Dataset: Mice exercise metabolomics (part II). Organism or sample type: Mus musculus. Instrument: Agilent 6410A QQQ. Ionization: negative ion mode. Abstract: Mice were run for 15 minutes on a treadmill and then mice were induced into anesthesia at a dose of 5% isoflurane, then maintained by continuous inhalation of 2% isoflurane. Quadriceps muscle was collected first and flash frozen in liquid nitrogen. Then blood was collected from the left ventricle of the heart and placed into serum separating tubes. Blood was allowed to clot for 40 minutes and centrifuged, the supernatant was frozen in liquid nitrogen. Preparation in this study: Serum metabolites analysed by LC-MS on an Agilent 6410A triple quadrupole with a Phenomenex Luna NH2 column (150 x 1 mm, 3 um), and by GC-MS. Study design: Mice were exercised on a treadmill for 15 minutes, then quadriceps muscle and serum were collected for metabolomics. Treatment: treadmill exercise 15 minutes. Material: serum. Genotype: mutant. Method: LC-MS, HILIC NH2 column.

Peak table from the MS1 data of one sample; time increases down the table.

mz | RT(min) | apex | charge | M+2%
143.110 | 19.58 | 9.0e2 | - | -
418.114 | 19.60 | 2.5e3 | - | -
336.904 | 19.60 | 2.0e3 | - | -
268.904 | 19.60 | 9.6e2 | - | -
257.928 | 19.60 | 8.3e2 | - | -
330.922 | 19.61 | 1.4e3 | - | -
312.913 | 19.63 | 1.6e3 | - | -
157.127 | 19.63 | 1.4e3 | - | -
255.825 | 19.65 | 1.6e3 | - | -
162.843 | 19.66 | 1.3e3 | - | -
132.940 | 19.68 | 1.3e3 | - | -
136.939 | 19.70 | 2.2e3 | - | -
250.981 | 19.70 | 1.3e3 | - | -
396.865 | 19.70 | 1.1e3 | 1 | -
325.021 | 19.71 | 2.0e3 | - | -
365.891 | 19.71 | 8.1e2 | - | -
59.016 | 19.73 | 1.1e3 | - | -
283.266 | 19.75 | 1.7e3 | - | -
259.924 | 19.75 | 8.5e2 | - | -
314.908 | 19.76 | 1.1e3 | - | -
197.043 | 19.76 | 1.0e3 | - | -
171.141 | 19.76 | 8.2e2 | - | -
311.906 | 19.80 | 8.3e2 | - | -
114.929 | 19.80 | 7.8e2 | - | -
477.266 | 19.83 | 7.9e2 | - | -
234.926 | 19.85 | 2.9e3 | - | -
396.869 | 19.85 | 1.2e3 | - | -
294.997 | 19.86 | 1.1e3 | - | -
208.072 | 19.86 | 7.9e2 | - | -
380.015 | 19.86 | 7.8e2 | - | -
115.078 | 19.88 | 8.5e2 | - | -
289.912 | 19.90 | 1.0e3 | - | -
160.845 | 19.91 | 1.6e3 | - | -
352.858 | 19.91 | 8.1e2 | - | -
197.811 | 19.93 | 2.4e3 | - | -
162.841 | 19.93 | 1.6e3 | - | -
327.018 | 19.93 | 8.7e2 | - | -
285.102 | 19.95 | 1.2e3 | - | -
219.849 | 19.95 | 1.2e3 | - | -
198.957 | 19.96 | 8.3e2 | - | -
211.934 | 19.96 | 8.3e2 | - | -
337.900 | 19.96 | 8.0e2 | - | -
345.012 | 19.98 | 1.7e3 | - | -
199.808 | 19.98 | 1.1e3 | - | -
248.050 | 20.00 | 8.7e2 | - | -
136.941 | 20.03 | 2.2e3 | - | -
462.073 | 20.05 | 8.2e2 | - | -
268.906 | 20.06 | 1.1e3 | - | -
155.950 | 20.10 | 8.0e2 | - | -
196.908 | 20.11 | 1.4e3 | - | -
194.911 | 20.11 | 1.4e3 | - | -
198.959 | 20.11 | 1.0e3 | - | -
173.959 | 20.13 | 1.8e3 | - | -
314.908 | 20.15 | 1.3e3 | - | -
461.273 | 20.15 | 9.5e2 | - | -
208.074 | 20.15 | 8.5e2 | - | -
115.077 | 20.15 | 8.3e2 | - | -
339.036 | 20.16 | 1.3e3 | - | -
338.896 | 20.16 | 9.5e2 | - | -
250.980 | 20.16 | 9.1e2 | - | -
116.965 | 20.16 | 8.6e2 | - | -
283.267 | 20.18 | 1.8e3 | 1 | -
396.866 | 20.18 | 1.2e3 | - | -
330.918 | 20.20 | 1.6e3 | - | -
235.186 | 20.20 | 8.0e2 | - | -
176.049 | 20.21 | 1.2e3 | - | -
134.897 | 20.21 | 8.7e2 | - | -
442.021 | 20.23 | 8.8e2 | - | -
221.845 | 20.25 | 9.2e2 | - | -
290.913 | 20.25 | 7.8e2 | - | -
366.889 | 20.26 | 1.6e3 | - | -
311.911 | 20.26 | 1.0e3 | - | -
194.909 | 20.28 | 1.5e3 | - | -
143.111 | 20.28 | 1.3e3 | - | -
155.949 | 20.30 | 1.3e3 | - | -
248.976 | 20.31 | 2.1e3 | - | -
259.922 | 20.31 | 8.5e2 | - | -
749.245 | 20.33 | 8.8e2 | - | -
332.914 | 20.33 | 8.4e2 | - | -
209.937 | 20.35 | 1.9e3 | - | -
261.059 | 20.35 | 1.3e3 | - | -
250.979 | 20.35 | 9.1e2 | - | -
337.901 | 20.36 | 1.0e3 | - | -
195.814 | 20.38 | 1.8e3 | - | -
311.908 | 20.38 | 9.3e2 | - | -
489.279 | 20.41 | 1.1e3 | - | -
503.278 | 20.43 | 1.3e3 | - | -
194.912 | 20.43 | 1.3e3 | - | -
199.807 | 20.43 | 1.1e3 | - | -
433.298 | 20.46 | 1.1e3 | - | -
274.886 | 20.48 | 8.5e2 | - | -
299.821 | 20.48 | 8.3e2 | - | -
221.846 | 20.48 | 8.2e2 | - | -
132.940 | 20.50 | 1.2e3 | - | -
219.850 | 20.50 | 9.2e2 | - | -
339.040 | 20.50 | 8.7e2 | - | -
396.869 | 20.51 | 1.4e3 | - | -
212.931 | 20.51 | 8.3e2 | - | -
257.926 | 20.53 | 1.6e3 | - | -
255.236 | 20.55 | 3.6e3 | - | -
